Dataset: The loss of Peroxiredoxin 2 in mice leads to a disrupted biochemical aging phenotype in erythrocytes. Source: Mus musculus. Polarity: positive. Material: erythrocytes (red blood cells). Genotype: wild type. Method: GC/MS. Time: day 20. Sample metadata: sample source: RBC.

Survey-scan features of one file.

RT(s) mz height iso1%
204 237.1 9.4e4 -
204 88.2 9.0e4 -
204 128.1 8.8e4 -
205 141.3 2.3e5 -
205 85.4 2.3e5 -
205 157.0 2.2e5 -
205 114.3 2.0e5 -
205 99.2 1.9e5 -
205 53.1 1.9e5 -
205 64.9 1.5e5 -
205 98.1 1.1e5 -
205 128.9 8.0e4 -
205 156.6 1.9e5 -
205 67.1 1.5e5 -
205 132.1 1.1e5 -
205 65.4 6.5e4 -
205 241.2 6.4e4 -
206 268.2 6.4e4 -
206 267.2 1.1e5 -
206 170.3 1.0e5 -
207 128.5 1.5e5 -
207 114.2 6.9e4 -
207 146.3 1.7e5 -
208 187.7 1.4e5 -
208 194.1 6.2e4 -
210 157.7 6.1e4 -
210 190.2 2.4e5 -
210 128.9 2.3e5 -
210 132.1 2.2e5 -
210 103.1 1.7e5 -
210 170.1 1.6e5 -
210 97.3 1.3e5 -
210 133.0 1.1e5 -
210 169.4 1.0e5 -
210 282.1 8.9e4 -
210 65.0 7.7e4 -
210 83.1 6.6e4 -
210 158.2 2.6e5 -
210 115.1 2.4e5 -
210 84.0 1.8e5 -
